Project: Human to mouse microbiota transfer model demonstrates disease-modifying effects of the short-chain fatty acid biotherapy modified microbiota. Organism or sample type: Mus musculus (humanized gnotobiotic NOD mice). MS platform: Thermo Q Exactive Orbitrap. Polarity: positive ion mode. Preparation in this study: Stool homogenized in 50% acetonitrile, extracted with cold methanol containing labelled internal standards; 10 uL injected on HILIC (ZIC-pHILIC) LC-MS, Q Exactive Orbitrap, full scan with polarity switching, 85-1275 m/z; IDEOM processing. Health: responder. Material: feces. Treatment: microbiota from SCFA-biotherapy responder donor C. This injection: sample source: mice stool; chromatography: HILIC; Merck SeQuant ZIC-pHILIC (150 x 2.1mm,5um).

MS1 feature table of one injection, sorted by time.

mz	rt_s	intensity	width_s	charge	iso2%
359.1814	1279	2.9e6	27	-	-
425.1918	1279	1.1e6	24	-	-
417.1858	1280	1.9e6	19	-	-
437.2251	1281	1.3e6	19	1	-
442.1994	1281	1.1e6	12	1	-
279.1553	1282	1.6e6	26	-	-
416.1554	1282	1.4e6	21	1	-
141.0512	1282	1.2e6	393	-	-
97.9915	1283	4.2e6	9	-	-
260.1973	1284	4.6e6	14	1	-
214.1552	1284	1.2e6	17	-	-
146.1655	1285	4.5e6	157	-	-
327.2032	1285	2.8e6	20	1	-
132.1022	1285	1.7e6	24	-	-
331.1498	1285	1.2e6	18	-	-
407.2021	1285	1.0e6	12	-	-
116.0708	1286	4.6e6	13	1	-
139.0182	1286	3.6e6	495	-	-
115.0868	1286	1.2e6	15	-	-
377.1185	1286	1.0e6	13	-	-
259.1406	1287	2.1e6	16	-	-
341.1336	1287	1.0e6	17	-	-
274.1495	1288	4.4e6	13	1	-
454.2038	1289	1.4e6	34	-	-
228.1458	1290	1.2e6	15	-	-
229.1549	1290	1.1e6	14	-	-
228.1697	1290	1.0e6	15	-	-
236.1763	1290	3.1e6	28	-	-
195.1135	1290	3.0e6	29	-	-
389.1921	1290	2.3e6	17	1	-
156.1499	1290	1.7e6	133	-	-
165.1027	1290	1.4e6	66	-	-
97.9915	1291	4.6e6	54	-	-
229.1663	1291	1.3e6	18	-	-
399.1890	1292	1.6e6	15	-	-
318.1766	1292	1.5e6	23	-	-
256.1385	1292	1.2e6	39	-	-
405.1871	1292	1.0e6	26	-	-
182.1029	1293	4.8e6	41	-	-
360.1651	1293	4.5e6	29	1	-
237.1240	1293	1.5e6	28	-	-
177.1236	1293	1.1e6	13	-	-
407.1294	1294	5.3e6	15	1	-
164.1286	1294	4.1e6	21	1	-
197.1291	1294	3.3e6	28	-	-
315.1550	1294	2.3e6	76	2	-
238.1358	1294	2.2e6	12	2	-
276.1560	1295	3.3e6	51	1	-
343.1985	1295	2.9e6	18	1	-
329.1521	1296	2.5e6	15	1	-
375.1757	1296	1.5e6	24	-	-
406.1332	1296	1.3e6	13	-	-
311.1413	1296	1.1e6	15	-	-
186.1243	1298	1.8e6	19	1	-
167.1184	1300	3.3e6	19	-	-
252.1346	1300	2.9e6	14	1	-
393.1873	1300	1.0e6	25	-	-
274.1397	1301	2.4e6	29	1	-
211.1447	1301	1.6e6	22	1	-
423.1984	1303	1.6e6	13	1	-
363.1763	1304	2.6e6	30	-	-
144.1023	1304	1.2e6	15	-	-
181.1341	1305	4.1e6	19	-	-
117.1025	1305	1.5e6	21	-	-
254.1503	1305	1.3e6	17	-	-
180.0872	1307	5.5e6	31	1	-
162.0765	1307	3.2e6	31	1	-
354.1818	1307	2.5e6	59	-	-
175.1446	1307	1.0e6	16	-	-
259.1292	1308	3.9e6	20	1	-
216.1348	1310	1.3e6	24	1	-
376.1723	1310	1.1e6	17	-	-
289.1391	1316	4.3e6	19	-	-
234.1342	1316	3.7e6	38	1	-
349.1608	1317	3.3e6	21	1	-
219.1344	1317	3.0e6	28	1	-
135.0919	1317	1.3e6	49	-	-
189.1352	1323	3.2e6	20	1	-
200.1120	1323	1.4e6	19	1	-
423.1244	1324	1.3e6	17	1	-
439.1930	1326	1.8e6	13	1	-
337.1719	1327	1.5e6	14	1	-
275.1720	1327	1.3e6	16	-	-
147.1034	1331	1.1e6	9	-	-
147.1253	1331	1.1e6	11	-	-
229.1300	1331	1.1e6	16	-	-
169.0953	1331	3.6e6	16	1	-
191.1032	1331	2.4e6	15	1	-
226.0869	1331	1.3e6	14	-	-
129.1025	1332	2.5e6	17	1	-
155.1274	1334	2.8e6	12	-	-
358.2010	1334	2.6e6	16	1	-
319.1637	1335	2.2e6	14	1	-
304.1505	1335	1.2e6	62	-	-
147.1009	1335	1.1e6	13	-	-
241.1189	1343	1.2e6	25	-	-
97.9915	1350	3.8e6	7	-	-
378.1763	1351	3.6e6	43	-	-
165.1028	1370	1.1e6	45	-	-
292.1508	1384	5.7e6	45	1	2
102.0915	1384	1.2e6	42	1	-
90.0915	1384	1.1e6	8	1	-
235.1083	1384	1.0e6	60	-	-
250.1292	1387	2.1e6	39	1	-
204.1349	1387	1.9e6	68	-	-
175.1319	1406	1.2e6	10	-	-
386.2072	1406	1.6e6	19	-	-
219.1091	1408	1.4e6	21	-	-
176.1162	1409	1.9e6	24	-	-
175.0942	1409	1.0e6	9	-	-
174.1243	1410	2.7e6	43	-	-
146.1292	1410	1.1e6	30	-	-
175.1069	1411	1.2e6	23	-	-
175.1353	1411	1.2e6	21	-	-
97.9915	1414	4.3e6	235	-	-
232.1297	1420	2.2e6	62	-	-
115.0868	1440	5.4e6	32	-	-
218.1140	1447	2.7e6	59	-	-
215.0935	1448	1.0e6	88	-	-
202.1193	1482	1.9e6	76	1	-
244.1410	1519	1.1e6	69	1	-
212.0874	1562	1.1e6	19	-	-
172.1086	1583	1.2e6	89	-	-
212.0873	1583	1.2e6	27	-	-
97.9915	1614	3.8e6	18	-	-
214.1303	1619	1.0e6	35	-	-
234.0776	1624	4.4e6	55	-	-
317.1727	1625	3.1e6	7	1	-
104.0708	1625	1.2e6	22	1	-
203.1074	1625	1.2e6	9	1	-
165.0551	1626	2.9e6	9	1	-
183.0658	1626	2.4e6	9	1	-
161.0969	1626	2.3e6	10	1	-
221.1178	1626	1.6e6	10	1	-
294.2068	1626	1.5e6	10	1	-
277.1803	1626	1.4e6	10	1	-
312.2174	1626	1.4e6	10	1	-
102.0915	1627	1.8e6	11	-	-
196.9550	1627	1.6e6	7	-	-
296.2226	1627	1.3e6	9	1	-
274.9323	1628	1.3e6	7	-	-
171.1133	1630	2.8e6	181	-	-
349.2651	1642	1.4e6	24	2	-
462.3504	1642	1.2e6	12	2	-
275.1757	1643	1.1e6	28	-	-
272.2591	1644	1.1e6	22	-	-
158.1543	1645	4.7e6	22	1	-
278.2133	1645	3.5e6	26	1	-
144.1386	1645	3.1e6	24	-	-
194.1182	1645	2.3e6	42	-	-
340.3274	1645	1.7e6	9	-	-
114.0915	1645	1.6e6	29	-	-
393.3124	1645	1.3e6	20	-	-
228.1962	1646	4.7e6	24	1	-
223.0971	1646	3.7e6	26	1	-
279.1594	1646	3.6e6	25	-	-
177.0551	1646	3.2e6	29	-	-
172.1701	1646	2.1e6	21	-	-
256.1549	1646	1.3e6	20	-	-
149.0237	1647	4.9e6	28	-	-
400.2446	1647	4.1e6	29	-	-
222.1493	1647	3.5e6	20	-	-
383.2178	1647	2.7e6	36	1	-
343.1544	1647	2.2e6	27	-	-
217.1079	1647	1.9e6	37	-	-
234.1856	1647	1.5e6	32	-	-
209.1653	1647	1.5e6	29	-	-
304.2486	1647	1.3e6	18	-	-
207.1596	1647	1.3e6	30	-	-
253.1918	1647	1.3e6	19	-	-
456.3527	1647	1.1e6	26	-	-
243.2071	1647	1.1e6	21	-	-
85.0640	1647	1.1e6	43	-	-
497.3383	1648	4.8e6	25	1	-
331.2546	1648	2.7e6	91	-	-
360.1815	1648	2.6e6	22	1	-
220.1338	1648	2.1e6	22	-	-
192.1389	1648	1.9e6	20	-	-
155.1182	1648	1.1e6	28	-	-
149.1176	1648	1.0e6	25	-	-
228.2325	1649	1.7e6	24	-	-
238.1808	1649	1.6e6	26	-	-
453.3973	1649	1.2e6	18	-	-
208.1704	1649	1.0e6	18	-	-
340.2166	1650	2.4e6	36	-	-
227.6776	1650	2.2e6	38	-	-
351.7519	1650	1.9e6	31	-	-
340.2943	1650	1.6e6	14	-	-
248.1650	1650	1.0e6	22	-	-
199.1700	1650	1.1e6	28	-	-
150.1128	1650	1.0e6	30	-	-
172.1336	1651	2.4e6	43	-	-
240.1320	1651	1.8e6	19	-	-
123.0555	1651	1.7e6	49	-	-
316.1890	1651	1.6e6	21	-	-
238.1445	1651	1.4e6	20	-	-
229.1819	1651	1.2e6	29	-	-
227.1994	1652	1.0e6	31	-	-
201.2049	1652	1.0e6	16	-	-
475.3257	1653	3.3e6	21	1	-
